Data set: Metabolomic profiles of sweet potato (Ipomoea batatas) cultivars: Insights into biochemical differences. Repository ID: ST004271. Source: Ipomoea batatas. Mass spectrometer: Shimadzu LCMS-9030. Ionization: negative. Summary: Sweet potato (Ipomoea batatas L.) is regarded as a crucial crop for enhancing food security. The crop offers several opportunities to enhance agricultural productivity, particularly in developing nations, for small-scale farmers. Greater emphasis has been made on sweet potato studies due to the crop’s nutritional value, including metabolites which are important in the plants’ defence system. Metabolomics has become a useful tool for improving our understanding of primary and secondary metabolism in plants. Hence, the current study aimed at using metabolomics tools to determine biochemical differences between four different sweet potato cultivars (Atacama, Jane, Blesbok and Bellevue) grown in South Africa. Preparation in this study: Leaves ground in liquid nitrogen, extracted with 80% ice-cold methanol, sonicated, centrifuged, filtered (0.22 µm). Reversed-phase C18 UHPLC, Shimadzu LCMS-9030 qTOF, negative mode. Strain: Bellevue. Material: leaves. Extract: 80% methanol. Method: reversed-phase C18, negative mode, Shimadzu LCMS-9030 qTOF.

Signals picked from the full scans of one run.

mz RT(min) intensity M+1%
965.240 3.36 9.3e2 -
803.226 3.36 3.0e3 46
422.080 3.36 2.4e3 -
443.058 3.36 1.2e3 -
728.154 3.36 2.3e3 -
383.046 3.36 1.8e3 -
353.313 3.36 1.2e3 -
753.194 3.37 1.0e3 -
708.373 3.37 9.4e2 -
510.134 3.38 1.4e3 -
641.153 3.39 3.3e3 35
319.083 3.39 2.7e3 -
400.100 3.39 1.2e3 -
411.128 3.40 1.6e3 -
398.110 3.40 1.1e3 -
467.160 3.40 3.5e3 28
609.147 3.40 1.6e3 -
819.274 3.40 9.5e2 -
427.089 3.40 3.5e3 20
413.167 3.40 1.2e3 -
750.148 3.41 1.4e3 -
873.196 3.41 1.1e3 -
813.248 3.41 1.1e3 -
417.141 3.41 1.1e3 -
515.141 3.42 2.3e3 31
594.140 3.42 1.5e3 -
545.151 3.42 1.2e3 -
337.093 3.43 1.8e3 -
739.209 3.43 1.4e3 -
841.241 3.43 2.0e3 54
329.091 3.43 2.0e3 -
465.106 3.43 1.7e3 -
409.076 3.43 1.6e3 -
627.155 3.43 1.5e3 -
409.173 3.43 1.0e3 -
928.208 3.43 9.2e2 -
643.164 3.44 1.2e3 -
473.130 3.44 9.9e2 -
610.148 3.44 9.7e2 -
383.008 3.44 1.5e3 -
423.093 3.44 1.3e3 -
705.099 3.44 1.1e3 -
691.189 3.44 9.4e2 -
467.132 3.45 2.0e3 -
357.120 3.45 1.3e3 -
447.095 3.45 1.2e3 -
651.158 3.45 2.6e3 47
683.185 3.45 1.6e3 -
499.147 3.45 1.5e3 -
579.148 3.45 1.5e3 -
353.182 3.45 1.1e3 -
391.066 3.45 9.4e2 -
377.056 3.45 3.5e3 21
357.060 3.45 2.6e3 26
819.234 3.45 1.7e3 -
335.078 3.46 2.5e3 22
449.110 3.46 2.4e3 32
525.124 3.46 9.9e2 -
865.198 3.46 2.4e3 -
207.051 3.46 2.3e3 -
523.122 3.46 1.6e3 -
595.133 3.46 1.4e3 -
769.204 3.46 1.3e3 -
325.049 3.46 2.1e3 25
481.136 3.46 1.1e3 -
297.062 3.47 1.9e3 -
499.110 3.47 1.6e3 -
543.046 3.47 3.1e3 38
449.203 3.47 1.1e3 -
535.138 3.47 9.8e2 -
547.110 3.47 9.2e2 -
977.223 3.47 2.0e3 63
579.140 3.47 1.3e3 -
488.107 3.47 1.2e3 -
929.203 3.47 1.1e3 -
501.120 3.48 2.1e3 -
371.093 3.48 2.0e3 -
429.141 3.48 1.5e3 -
945.206 3.48 1.1e3 -
549.125 3.48 1.0e3 -
511.110 3.48 9.2e2 -
481.100 3.48 2.3e3 46
305.175 3.48 1.7e3 -
407.045 3.48 2.4e3 26
866.203 3.48 1.3e3 -
452.129 3.48 9.3e2 -
924.252 3.49 1.6e3 -
737.180 3.49 1.6e3 -
555.126 3.49 1.3e3 -
469.136 3.49 1.2e3 -
663.155 3.49 9.1e2 -
327.052 3.49 2.3e3 -
445.108 3.49 1.9e3 51
457.136 3.49 1.6e3 -
723.179 3.49 1.2e3 -
636.140 3.49 9.3e2 -
923.248 3.50 3.6e3 -
932.223 3.50 1.2e3 -
805.193 3.50 1.2e3 -
593.111 3.50 1.0e3 -
912.241 3.50 9.9e2 -
738.181 3.50 9.8e2 -
497.130 3.50 9.2e2 -
365.076 3.51 1.3e3 -
931.222 3.51 2.3e3 -
682.153 3.51 1.0e3 -
771.200 3.51 1.8e3 54
308.071 3.51 1.3e3 -
963.232 3.51 1.1e3 -
475.118 3.52 3.1e3 -
980.243 3.52 2.3e3 -
717.172 3.52 1.7e3 44
973.228 3.52 9.4e2 -
354.209 3.52 2.3e3 -
681.149 3.52 2.1e3 -
353.596 3.52 9.5e2 -
354.277 3.52 9.2e2 -
353.635 3.52 9.2e2 -
353.485 3.52 1.6e3 37
951.449 3.52 1.1e3 -
354.302 3.52 1.0e3 -
353.402 3.52 9.5e2 105
466.113 3.53 2.8e3 34
353.676 3.53 1.2e3 -
353.952 3.53 1.2e3 -
715.171 3.53 1.2e3 -
813.247 3.53 1.0e3 -
353.333 3.53 1.0e3 -
427.071 3.53 9.3e2 -
733.163 3.53 1.3e3 -
354.232 3.53 1.1e3 40
354.326 3.53 9.7e2 62
487.243 3.53 9.4e2 -
461.167 3.53 2.4e3 -
658.160 3.53 2.2e3 -
936.239 3.53 9.7e2 -
475.620 3.54 1.9e3 -
387.130 3.54 1.7e3 -
353.801 3.54 1.3e3 -
751.151 3.54 1.0e3 -
710.193 3.54 1.7e3 -
733.174 3.54 9.8e2 -
353.650 3.54 9.7e2 -
354.457 3.54 9.5e2 55
353.518 3.55 1.3e3 -
825.203 3.55 1.0e3 -
353.586 3.55 9.3e2 -
466.614 3.55 1.1e3 -
929.217 3.56 2.9e3 53
815.170 3.56 2.0e3 50
599.202 3.56 1.2e3 -
354.187 3.56 9.9e2 -
516.143 3.57 1.3e3 -
725.231 3.57 1.2e3 -
883.198 3.57 9.9e2 -
740.178 3.57 1.4e3 -
353.303 3.57 1.5e3 -
510.134 3.57 1.2e3 -
383.045 3.58 2.0e3 -
385.152 3.58 1.2e3 -
531.376 3.58 9.9e2 -
739.175 3.58 2.7e3 -
423.074 3.58 2.3e3 -
547.111 3.58 1.1e3 -
979.245 3.59 2.1e3 -
713.171 3.59 1.4e3 61
895.200 3.59 1.0e3 -
425.167 3.59 1.0e3 -
863.225 3.59 9.6e2 -
517.157 3.59 2.9e3 -
839.204 3.59 2.1e3 -
737.144 3.59 2.1e3 43
443.156 3.59 1.4e3 -
869.393 3.59 1.3e3 -
447.152 3.59 2.7e3 25
563.166 3.59 1.7e3 -
442.102 3.59 9.6e2 -
397.115 3.60 2.0e3 -
477.105 3.60 1.3e3 -
613.141 3.60 1.3e3 -
635.162 3.60 1.3e3 -
391.140 3.60 1.2e3 -
553.132 3.60 1.2e3 -
893.203 3.60 9.7e2 -
173.045 3.60 9.5e2 -
493.136 3.60 9.3e2 -
666.174 3.60 1.8e3 -
532.266 3.60 1.0e3 -
499.147 3.60 9.8e2 -
887.222 3.60 2.6e3 47
855.212 3.60 1.8e3 -
338.097 3.60 1.7e3 -
516.131 3.60 1.0e3 -
433.208 3.61 2.0e3 37
820.224 3.61 1.7e3 44
465.105 3.61 1.4e3 -
629.078 3.61 1.3e3 -
978.226 3.61 1.0e3 -
937.259 3.61 2.0e3 47
437.146 3.61 1.7e3 -
739.684 3.61 1.4e3 -
409.061 3.61 1.1e3 -
892.205 3.61 1.1e3 -
611.151 3.61 1.0e3 -
959.216 3.61 9.5e2 -
381.083 3.61 1.0e3 -
905.238 3.62 1.1e3 -
665.174 3.62 3.7e3 -
353.201 3.62 3.1e3 -
705.169 3.62 2.9e3 -
939.243 3.62 1.8e3 -
195.030 3.62 1.5e3 -
555.121 3.62 1.4e3 -
469.172 3.62 1.2e3 -
769.205 3.62 3.5e3 37
295.083 3.62 1.9e3 -
569.123 3.62 1.5e3 -
609.146 3.62 1.5e3 60
788.199 3.62 1.3e3 -
817.182 3.62 1.2e3 -
455.099 3.62 1.1e3 -
545.127 3.62 9.1e2 -
433.098 3.63 2.1e3 -
570.130 3.63 1.7e3 44
273.008 3.63 1.6e3 -
623.163 3.63 1.6e3 -
438.141 3.63 1.4e3 -
462.110 3.63 1.3e3 -
667.177 3.63 1.2e3 -
481.134 3.63 9.7e2 -
703.154 3.63 9.4e2 -
399.130 3.63 2.4e3 28
389.174 3.63 1.7e3 -
435.108 3.63 1.5e3 33
401.145 3.63 1.5e3 -
917.237 3.64 2.2e3 52
907.215 3.64 2.0e3 -
977.214 3.64 1.9e3 -
427.125 3.64 1.6e3 -
983.253 3.64 1.6e3 -
593.134 3.64 1.3e3 -
691.153 3.64 1.3e3 52
396.196 3.64 1.1e3 -
455.155 3.64 1.0e3 -
949.259 3.64 2.8e3 67
349.187 3.64 1.1e3 -
489.109 3.64 9.2e2 -
383.099 3.64 3.4e3 26
351.130 3.64 2.9e3 24
733.162 3.64 1.2e3 -
167.034 3.65 1.5e3 -
732.175 3.65 1.3e3 78
908.219 3.65 1.0e3 -
451.104 3.65 2.6e3 39
693.151 3.65 1.7e3 -
307.074 3.65 1.7e3 -
829.187 3.65 1.5e3 45
482.626 3.65 1.2e3 -
514.111 3.65 1.1e3 -
569.626 3.65 9.5e2 -
692.167 3.65 2.0e3 58
551.178 3.65 1.1e3 -
469.141 3.66 1.3e3 -
523.116 3.66 9.4e2 -
535.132 3.66 3.5e3 40
949.231 3.66 3.2e3 -
482.124 3.66 1.8e3 -
353.185 3.66 1.1e3 -
901.236 3.66 1.0e3 -
755.280 3.66 9.8e2 -
343.091 3.66 9.5e2 -
473.130 3.66 2.8e3 25
835.213 3.66 1.3e3 -
789.193 3.66 1.1e3 -
807.181 3.66 1.1e3 -
319.140 3.66 1.1e3 -
495.115 3.66 1.0e3 -
772.349 3.66 9.8e2 -
547.150 3.67 2.5e3 -
553.099 3.67 1.8e3 -
475.118 3.67 1.3e3 -
342.094 3.67 1.0e3 -
817.173 3.67 9.9e2 -
911.191 3.67 3.9e3 61
543.048 3.67 1.7e3 -
307.084 3.67 1.6e3 -
899.227 3.67 1.5e3 -
813.192 3.67 1.3e3 -
819.181 3.67 1.1e3 -
737.153 3.67 1.0e3 -
577.130 3.67 9.9e2 -
369.083 3.68 2.7e3 23
531.256 3.68 1.6e3 -
869.389 3.68 1.3e3 -
514.116 3.68 1.0e3 80
371.099 3.68 3.8e3 -
721.200 3.68 1.2e3 -
747.180 3.68 1.1e3 -
727.247 3.68 1.0e3 -
735.216 3.68 2.9e3 47
857.202 3.68 2.2e3 -
365.052 3.68 1.9e3 -
433.110 3.68 1.7e3 -
900.228 3.68 1.1e3 -
625.072 3.69 1.7e3 -
206.082 3.69 1.6e3 -
521.131 3.69 1.5e3 -
761.199 3.69 1.3e3 -
625.686 3.69 1.0e3 -
571.078 3.69 9.9e2 -
491.178 3.69 9.2e2 -
931.229 3.69 1.2e3 -
895.211 3.69 1.1e3 -
203.092 3.69 3.1e3 16
625.594 3.69 1.7e3 -
407.110 3.69 1.4e3 -
997.249 3.69 1.4e3 55
930.245 3.69 1.3e3 -
421.166 3.69 1.3e3 -
626.456 3.69 1.2e3 -
626.291 3.70 3.6e3 -
625.794 3.70 1.6e3 -
626.311 3.70 3.2e3 -
876.227 3.70 2.2e3 49
822.194 3.70 1.4e3 -
625.477 3.70 1.3e3 -
626.665 3.70 1.2e3 -
626.632 3.70 1.0e3 -
626.325 3.70 3.6e3 -
626.842 3.70 1.4e3 84
386.118 3.70 1.3e3 -
991.204 3.70 1.3e3 47
641.152 3.71 2.8e3 -
625.406 3.71 2.4e3 65
626.353 3.71 1.6e3 70
629.061 3.71 1.1e3 -
626.788 3.71 1.1e3 -
707.125 3.71 1.0e3 -
625.761 3.71 3.5e3 -
929.241 3.71 2.7e3 -
625.913 3.71 2.4e3 67
626.998 3.71 1.6e3 43
626.960 3.71 1.4e3 -
587.105 3.71 9.9e2 -
281.140 3.71 9.9e2 -
715.139 3.71 9.5e2 -
626.931 3.72 1.8e3 41
627.313 3.72 1.4e3 64
625.856 3.72 1.2e3 112
663.118 3.72 2.7e3 35
626.023 3.72 2.7e3 -
625.618 3.72 1.6e3 -
338.096 3.72 1.5e3 -
627.991 3.72 1.2e3 -
642.155 3.72 9.5e2 -
359.078 3.72 2.5e3 -
723.116 3.72 2.4e3 35
961.228 3.72 2.4e3 55
626.427 3.72 2.0e3 66
931.245 3.72 1.2e3 -
626.478 3.72 1.2e3 -
626.064 3.73 1.9e3 -
469.082 3.73 1.6e3 -
626.724 3.73 1.2e3 -
526.625 3.73 1.1e3 -
431.193 3.73 3.2e3 28
626.901 3.73 1.5e3 -
625.708 3.73 1.0e3 -
625.892 3.73 1.6e3 -
626.810 3.73 1.5e3 -
542.639 3.73 1.5e3 -
626.034 3.74 2.2e3 -
626.277 3.74 1.9e3 -
625.671 3.74 1.6e3 -
625.424 3.74 1.4e3 64
696.167 3.74 1.4e3 -
471.152 3.74 3.1e3 26
548.136 3.74 2.4e3 -
679.185 3.74 2.1e3 42
485.131 3.74 1.5e3 -
491.121 3.74 1.4e3 -
563.237 3.74 1.1e3 -
521.095 3.74 1.0e3 -
693.135 3.74 2.8e3 41
542.137 3.74 2.4e3 -
526.123 3.74 1.8e3 -
439.125 3.74 1.5e3 -
625.822 3.74 1.4e3 -
441.143 3.74 1.2e3 -
449.109 3.74 1.1e3 -
514.614 3.74 9.7e2 -
477.104 3.74 9.1e2 -
613.157 3.75 3.3e3 40
573.057 3.75 2.6e3 27
939.245 3.75 2.2e3 49
429.141 3.75 1.7e3 -
437.204 3.75 1.4e3 37
555.139 3.75 1.3e3 74
425.112 3.75 1.2e3 -
899.175 3.75 1.1e3 -
